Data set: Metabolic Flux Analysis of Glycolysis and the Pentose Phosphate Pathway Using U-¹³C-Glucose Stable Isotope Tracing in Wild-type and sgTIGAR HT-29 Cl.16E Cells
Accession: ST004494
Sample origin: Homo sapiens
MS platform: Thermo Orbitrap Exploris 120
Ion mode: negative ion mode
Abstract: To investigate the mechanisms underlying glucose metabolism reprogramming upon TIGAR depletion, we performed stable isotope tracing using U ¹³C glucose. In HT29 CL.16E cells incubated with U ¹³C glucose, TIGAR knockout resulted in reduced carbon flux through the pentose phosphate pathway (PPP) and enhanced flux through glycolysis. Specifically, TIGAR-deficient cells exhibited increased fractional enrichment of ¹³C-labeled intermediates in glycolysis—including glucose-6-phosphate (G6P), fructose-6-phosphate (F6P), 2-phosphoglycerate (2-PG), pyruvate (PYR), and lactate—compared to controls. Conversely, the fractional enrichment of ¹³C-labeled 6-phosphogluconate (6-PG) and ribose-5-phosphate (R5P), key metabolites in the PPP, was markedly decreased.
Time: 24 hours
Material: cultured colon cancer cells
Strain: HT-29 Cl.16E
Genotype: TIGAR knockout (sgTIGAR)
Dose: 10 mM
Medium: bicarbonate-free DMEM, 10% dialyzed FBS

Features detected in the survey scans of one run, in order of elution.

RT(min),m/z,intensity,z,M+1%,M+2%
3.35,119.0503,1.8e6,-,-,-
3.35,586.1783,1.6e6,1,30,5
3.35,421.0783,1.3e6,1,26,7
3.35,93.0346,1.2e6,1,7,-
3.35,116.9286,8.9e5,-,-,-
3.35,811.2166,6.6e5,1,36,-
3.35,624.1344,4.6e5,1,39,-
3.35,644.1369,3.9e5,1,29,43
3.35,457.0549,3.0e5,1,18,-
3.35,463.0632,2.6e5,-,-,-
3.36,238.0252,1.9e6,1,12,37
3.36,231.0235,1.6e6,1,11,-
3.36,202.0788,1.3e6,1,15,-
3.36,789.2350,9.7e5,1,48,8
3.36,203.0866,8.0e5,-,-,-
3.36,441.0810,6.2e5,1,23,30
3.36,217.9915,5.5e5,-,-,-
3.36,281.0182,4.9e5,-,-,-
3.36,72.0091,4.7e5,-,-,-
3.36,827.1903,4.6e5,1,41,15
3.36,136.0768,3.7e5,-,-,-
3.36,847.1930,2.5e5,1,47,-
3.36,805.2091,2.2e5,1,60,-
3.36,279.9919,2.1e5,-,-,-
3.36,266.0410,2.0e5,-,-,-
3.36,608.1603,1.1e6,1,30,7
3.36,349.1017,8.5e5,1,16,-
3.36,182.0708,4.1e5,-,-,-
3.36,992.2898,2.4e5,1,62,-
3.36,249.9813,2.0e5,-,-,-
3.37,116.0628,1.0e6,-,-,-
3.37,74.0248,5.2e5,-,-,-
3.37,201.0710,3.9e5,-,-,-
3.37,671.1559,2.9e5,-,-,-
3.37,263.0731,2.6e5,-,-,-
3.37,91.0505,2.5e5,-,-,-
3.37,706.1380,2.1e5,-,-,-
3.37,307.1123,5.7e5,-,-,-
3.37,362.1456,4.1e5,-,-,-
3.37,85.0043,3.6e5,-,-,-
3.37,203.0519,2.2e5,-,-,-
3.37,134.0472,2.0e5,-,-,-
3.37,490.0819,1.9e5,-,-,-
3.37,187.0919,7.5e5,-,-,-
3.37,229.1346,3.2e5,-,-,-
3.37,443.0602,2.8e5,-,-,-
3.38,181.0720,6.9e5,1,14,-
3.38,487.1074,4.2e5,1,19,-
3.38,217.0484,3.7e5,-,-,-
3.38,371.1366,2.4e5,-,-,-
3.38,247.1040,2.1e5,-,-,-
3.38,284.0517,9.6e5,-,-,-
3.38,366.1500,2.6e5,-,-,-
3.38,310.0998,2.2e5,-,-,-
3.39,201.0255,1.5e6,1,7,-
3.39,375.1411,4.5e5,-,-,-
3.40,366.0547,5.5e5,1,19,-
3.40,448.0578,3.8e5,1,21,-
3.40,530.0610,2.1e5,1,23,-
3.42,112.0517,3.1e5,-,-,-
3.42,143.9915,4.1e5,-,-,-
3.42,305.0231,3.8e5,1,10,-
3.42,105.0378,2.6e5,-,-,-
3.42,223.0200,2.4e5,-,-,-
3.42,119.9470,5.6e5,-,-,-
3.42,387.0261,2.4e5,1,11,-
3.43,116.9725,4.8e5,-,-,-
3.44,118.0412,1.1e6,-,-,-
3.44,92.9280,8.3e5,-,-,-
3.44,94.9250,6.0e5,-,-,-
3.44,248.0719,2.2e5,-,-,-
3.44,119.9470,1.4e6,-,-,-
3.44,121.9441,5.0e5,-,-,-
3.45,160.8422,1.1e6,-,-,-
3.45,116.9286,1.0e6,-,-,-
3.45,285.0015,8.1e5,1,18,-
3.45,309.9411,7.6e5,-,-,-
3.45,219.8454,6.0e5,-,-,-
3.45,255.8221,5.6e5,-,-,-
3.45,257.8192,5.5e5,-,-,-
3.45,184.9273,4.2e5,-,-,-
3.45,132.8999,3.5e5,-,-,-
3.45,565.2292,2.8e5,-,-,-
3.45,308.9376,2.8e5,-,-,-
3.45,195.8108,1.7e6,-,-,-
3.45,89.0429,7.4e5,-,-,-
3.45,170.8332,6.4e5,-,-,-
3.45,157.9082,4.9e5,1,16,-
3.45,574.5679,2.4e5,-,-,-
3.45,90.0188,2.1e5,-,-,-
3.46,268.8009,1.9e6,-,-,-
3.46,118.0412,1.5e6,-,-,-
3.46,270.7980,1.2e6,-,-,-
3.46,105.0379,1.2e6,-,-,-
3.46,266.8039,1.1e6,-,-,-
3.46,123.0484,9.6e5,-,-,-
3.46,153.8686,8.0e5,-,-,-
3.46,119.0729,7.5e5,-,-,-
3.46,210.8423,7.2e5,-,-,-
3.46,283.0808,5.8e5,-,-,-
3.46,155.8656,5.6e5,-,-,-
3.46,150.8867,5.2e5,-,-,-
3.46,168.8362,4.4e5,-,-,-
3.46,326.7596,4.0e5,-,-,-
3.46,172.8300,3.6e5,-,-,-
3.46,272.7950,3.5e5,-,-,-
3.46,247.1040,3.3e5,-,-,-
3.46,444.6737,3.2e5,-,-,-
3.46,273.9894,3.2e5,-,-,-
3.46,562.5882,3.1e5,-,-,-
3.46,576.5649,3.0e5,-,-,-
3.46,284.7748,3.0e5,-,-,-
3.46,499.0395,2.6e5,-,-,-
3.46,201.8021,2.6e5,-,-,-
3.46,502.6325,2.6e5,-,-,-
3.46,285.0779,2.4e5,-,-,-
3.46,87.0273,2.4e5,-,-,-
3.46,560.5910,2.3e5,-,-,-
3.46,500.6354,2.3e5,-,-,-
3.46,520.6036,2.2e5,-,-,-
3.46,812.3937,2.1e5,-,-,-
3.46,460.6479,2.1e5,-,-,-
3.46,80.9168,1.9e5,-,-,-
3.46,497.0384,1.9e5,-,-,-
3.46,185.0762,2.0e6,-,-,-
3.46,222.0466,1.9e6,-,-,-
3.46,128.8921,1.8e6,-,-,-
3.46,135.8948,1.6e6,1,6,37
3.46,114.0561,1.4e6,-,-,-
3.46,167.8344,1.4e6,-,-,-
3.46,164.8361,9.0e5,-,-,-
3.46,132.9002,8.4e5,-,-,-
3.46,167.0657,8.3e5,-,-,-
3.46,208.8453,6.5e5,-,-,-
3.46,152.8837,6.3e5,-,-,-
3.46,96.9221,6.0e5,-,-,-
3.46,225.0542,4.7e5,-,-,-
3.46,212.8394,4.0e5,-,-,-
3.46,136.0518,3.6e5,-,-,-
3.46,149.0551,3.1e5,-,-,-
3.46,578.5621,2.9e5,-,-,-
3.46,458.6509,2.5e5,-,-,-
3.46,191.0197,2.4e5,-,-,-
3.46,193.0264,2.4e5,-,-,-
3.46,158.8467,2.2e5,-,-,-
3.46,169.8315,2.2e5,-,-,-
3.46,154.0623,2.1e5,-,-,-
3.46,184.0729,1.9e5,-,-,-
3.46,378.1421,1.4e6,-,-,-
3.46,166.8348,1.3e6,-,-,-
3.46,203.0867,8.8e5,-,-,-
3.46,166.8366,7.6e5,-,-,-
3.46,164.8379,6.3e5,-,-,-
3.46,168.8320,6.0e5,-,-,-
3.46,324.0302,5.7e5,-,-,-
3.46,271.0393,5.6e5,-,-,-
3.46,372.1290,5.2e5,-,-,-
3.46,381.1497,4.0e5,-,-,-
3.46,80.9652,3.5e5,-,-,-
3.46,146.8668,3.3e5,-,-,-
3.46,573.2149,3.2e5,-,-,-
3.46,377.1458,3.1e5,-,-,-
3.46,194.9059,2.6e5,-,-,-
3.46,348.9327,2.4e5,-,-,-
3.46,88.0403,2.2e5,-,-,-
3.47,89.0244,1.1e6,1,9,19
3.47,222.0594,2.9e5,-,-,-
3.47,120.0316,2.1e5,-,-,-
3.47,193.0621,1.9e5,-,-,-
3.48,133.0521,3.8e5,-,-,-
3.49,944.0126,1.9e5,-,-,-
3.49,88.0404,5.0e5,-,-,-
3.49,140.9759,3.6e5,-,-,-
3.49,837.0074,2.4e5,3,101,-
3.49,132.0125,2.0e5,-,-,-
3.49,840.0023,1.9e5,-,-,-
3.50,162.8391,1.1e6,-,-,-
3.50,195.9761,3.0e5,-,-,-
3.50,136.8630,2.3e5,-,-,-
3.50,142.9729,3.8e5,-,-,-
3.50,838.6718,2.4e5,-,-,-
3.51,193.9791,2.6e5,-,-,-
3.51,695.3322,2.2e5,-,-,-
3.51,694.6670,2.2e5,-,-,-
3.51,981.3449,1.9e5,-,-,-
3.51,129.0324,7.1e5,-,-,-
3.51,131.0454,6.1e5,-,-,-
3.51,221.9580,2.3e5,-,-,-
3.51,874.6727,1.9e5,-,-,-
3.52,162.8391,1.4e6,-,-,-
3.52,89.0244,1.4e6,-,-,-
3.52,133.0521,1.2e6,-,-,-
3.52,99.9258,8.7e5,-,-,-
3.52,84.0455,4.6e5,-,-,-
3.52,82.0298,2.5e5,-,-,-
3.52,223.9552,2.2e5,-,-,-
3.52,163.8403,1.6e6,-,-,-
3.52,82.9541,1.4e6,-,-,-
3.52,132.0487,9.6e5,-,-,-
3.52,136.8632,4.0e5,-,-,-
